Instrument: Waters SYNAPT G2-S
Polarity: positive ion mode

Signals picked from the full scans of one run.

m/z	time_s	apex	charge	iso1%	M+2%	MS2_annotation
714.9676	504	6.7e3	-	-	-
684.4425	504	6.6e3	-	-	-
567.3667	504	5.6e3	-	-	-
725.4391	504	4.5e3	-	-	-
124.9647	504	2.9e3	-	-	-
274.1750	504	2.2e3	-	-	-
494.3219	508	2.7e5	1	23	-
629.3947	508	7.8e4	2	64	-
512.3226	508	7.3e4	2	53	-
534.3346	508	7.0e4	1	33	-
651.4070	508	6.9e4	2	68	-
519.9828	508	2.2e4	-	-	-
534.6580	508	2.1e4	3	79	-
626.9163	508	2.0e4	-	-	-
768.4807	508	1.9e4	2	76	-
648.9292	508	1.9e4	2	65	-
670.9415	508	1.5e4	-	-	-
790.4929	508	1.3e4	-	-	-
618.4039	508	1.1e4	-	-	-
640.9208	508	1.0e4	-	-	-
598.0311	508	9.6e3	3	103	-
612.7061	508	8.5e3	3	96	-
627.3802	508	6.8e3	3	92	-
812.5020	508	6.7e3	-	-	-
735.4750	508	4.4e3	-	-	-
642.0565	508	4.3e3	-	-	-
281.1835	508	2.6e3	-	-	-
683.4169	508	2.6e3	-	-	-
184.0733	513	1.4e5	-	-	-
607.3815	513	8.4e4	2	61	-
526.2907	513	4.4e4	-	-	-
724.4546	513	4.2e4	2	72	-
746.4670	513	2.3e4	2	83	-
604.9039	513	2.2e4	-	-	-
490.6327	513	1.8e4	3	74	-
568.6805	513	1.5e4	3	95	-
721.9754	513	1.4e4	-	-	-
505.6425	513	1.4e4	-	-	-
583.3561	513	1.1e4	3	105	-
341.2081	513	4.6e3	-	-	-
347.2189	513	4.5e3	-	-	-
829.5081	513	2.9e3	-	-	-
237.1575	513	2.7e3	-	-	-
303.1951	513	2.4e3	-	-	-
568.3376	516	5.7e5	1	30	-
563.3557	516	1.0e5	2	51	-
585.3691	516	8.8e4	1	25	-
680.4285	516	7.4e4	2	71	-
702.4417	516	4.9e4	2	78	-
539.3297	516	2.2e4	3	89	-
677.9503	516	2.1e4	2	71	-
797.5016	516	2.1e4	-	-	-
554.0056	516	1.8e4	3	82	-
475.9574	516	1.6e4	-	-	-
688.4167	516	1.4e4	1	39	-
669.9430	516	1.2e4	-	-	-
617.3784	516	1.1e4	3	86	-
632.3855	516	6.8e3	-	-	-
646.7318	516	4.7e3	-	-	-
145.1225	516	4.5e3	-	-	-
551.3373	516	4.4e3	-	-	-
843.5254	516	3.4e3	-	-	-
189.1484	516	3.0e3	-	-	-
621.3815	516	2.3e3	-	-	-
252.1627	516	2.2e3	-	-	-
626.3845	516	2.0e3	-	-	-
520.3380	520	3.1e6	1	27	-	LPC 18:2, C26H50NO7P [M+H]+
542.3199	520	4.3e5	-	-	-	C26H50NNaO7P+
636.4024	520	9.0e4	2	67	-
658.4156	520	7.6e4	2	70	-
541.3431	520	6.8e4	-	-	-
753.4754	520	3.8e4	2	78	-
104.1074	520	2.6e4	-	-	-
775.4887	520	2.5e4	-	-	-
633.9239	520	2.5e4	-	-	-
524.6551	520	1.8e4	-	-	-
666.4050	520	1.7e4	1	37	-
625.4112	520	1.4e4	-	-	-
750.9971	520	1.4e4	-	-	-
588.0281	520	1.4e4	3	86	-
647.4240	520	1.3e4	-	-	-
602.7037	520	1.1e4	3	94	-
773.0101	520	8.4e3	-	-	-
761.4640	520	6.8e3	-	-	-
697.4329	520	4.5e3	-	-	-
203.1641	520	3.5e3	-	-	-
652.0681	520	2.9e3	-	-	-
680.7531	520	2.8e3	-	-	-
131.1070	520	2.4e3	-	-	-
310.2034	520	2.4e3	-	-	-
595.3650	520	2.4e3	-	-	-
230.1486	520	2.1e3	-	-	-
592.3768	525	1.1e5	-	-	-
614.3893	525	1.1e5	2	62	-
497.3158	525	6.6e4	-	-	-
709.4487	525	6.5e4	2	71	-
731.4621	525	3.9e4	-	-	-
519.8315	525	3.2e4	-	-	-
611.9116	525	2.4e4	-	-	-
622.3796	525	2.4e4	1	35	-
547.3560	525	2.4e4	-	-	-
558.6776	525	2.3e4	3	92	-
495.6391	525	2.1e4	-	-	-
573.3523	525	2.0e4	3	80	-
728.9836	525	1.4e4	-	-	-
636.7262	525	1.0e4	-	-	-
827.5251	525	7.4e3	-	-	-
601.3661	525	6.1e3	-	-	-
571.7000	525	5.6e3	-	-	-
799.4939	525	4.3e3	-	-	-
666.0763	525	3.8e3	-	-	-
639.3898	525	3.3e3	-	-	-
205.1432	525	2.8e3	-	-	-
184.0733	529	2.6e5	-	-	-
519.3250	529	1.5e5	-	-	-
687.4363	529	7.6e4	1	35	-
782.4952	529	2.8e4	2	77	-
684.9577	529	2.3e4	-	-	-
240.0990	529	1.6e4	-	-	-
695.4225	529	1.5e4	2	69	-
677.4562	529	1.0e4	-	-	-
780.0164	529	9.8e3	2	91	-
622.0508	529	9.6e3	-	-	-
159.1379	529	6.3e3	-	-	-
670.7512	529	4.1e3	-	-	-
685.7560	529	3.3e3	-	-	-
288.1911	529	2.9e3	-	-	-
572.3697	529	2.6e3	-	-	-
643.4103	534	9.8e4	2	70	-
665.4229	534	7.3e4	2	71	-
738.4695	534	5.0e4	2	73	-
548.8525	534	4.1e4	-	-	-
640.9322	534	2.7e4	-	-	-
760.9840	534	2.6e4	-	-	-
662.9452	534	2.3e4	-	-	-
651.3975	534	1.9e4	2	59	-
673.4102	534	1.4e4	-	-	-
654.4299	534	1.3e4	-	-	-
592.7002	534	1.1e4	-	-	-
641.3977	534	8.9e3	-	-	-
626.7217	534	7.0e3	3	113	-
656.0729	534	6.2e3	3	122	-
591.3780	534	4.5e3	-	-	-
725.4375	534	4.5e3	-	-	-
249.1688	534	2.0e3	-	-	-
496.3379	538	3.6e6	1	25	-	LPC 16:0, C24H50NO7P [M+H]+
716.4564	538	5.1e4	2	76	-
104.1073	538	3.5e4	-	-	-
811.5163	538	1.9e4	-	-	-
713.9774	538	1.8e4	-	-	-
735.9898	538	1.5e4	-	-	-
785.4780	538	6.6e3	-	-	-
809.5387	538	6.1e3	-	-	-
630.3874	538	5.9e3	-	-	-
147.1016	538	3.6e3	-	-	-
317.2095	538	3.2e3	-	-	-
191.1275	538	3.1e3	-	-	-
668.4251	538	2.9e3	-	-	-
690.0943	538	2.6e3	3	122	-
522.3533	543	2.0e6	1	27	4	LPC 18:1, C26H52NO7P [M+H]+
544.3350	543	3.2e5	1	26	-
672.4303	543	7.5e4	2	69	-
577.3710	543	7.2e4	-	-	-
599.3839	543	5.9e4	2	63	-
694.4430	543	5.3e4	2	71	-
767.4889	543	3.3e4	2	82	-
669.9527	543	2.6e4	2	74	-
789.5042	543	2.0e4	2	91	-
534.3304	543	1.5e4	-	-	-
597.3719	543	1.2e4	-	-	-
702.4304	543	1.0e4	-	-	-
612.3805	543	7.3e3	-	-	-
799.4998	543	4.6e3	-	-	-
661.4077	543	4.2e3	-	-	-
277.2144	543	2.9e3	-	-	-
103.0757	543	2.5e3	-	-	-
650.4174	546	7.7e4	2	69	-
555.3581	546	5.7e4	1	22	-
745.4772	546	3.8e4	1	41	-
743.5006	546	1.2e4	-	-	-
681.4195	546	1.1e4	-	-	-
840.5354	546	1.1e4	-	-	-
658.9063	546	1.0e4	2	83	-
753.4632	546	1.0e4	1	46	-
631.3941	546	8.1e3	3	106	-
646.4046	546	6.5e3	-	-	-
635.3987	546	5.4e3	-	-	-
678.4340	546	4.8e3	-	-	-
723.4644	550	4.6e4	-	-	-
701.4509	550	4.4e4	2	70	-
796.5094	550	1.6e4	-	-	-
636.3934	550	1.5e4	1	51	-
818.5227	550	1.3e4	1	55	-
712.9811	550	9.8e3	-	-	-
602.3783	550	9.2e3	-	-	-
710.4393	550	7.0e3	-	-	-
683.4306	555	6.1e5	1	35	-
771.4822	555	3.6e5	-	-	-
815.5084	555	8.3e4	1	45	13
679.4378	555	4.6e4	-	-	-
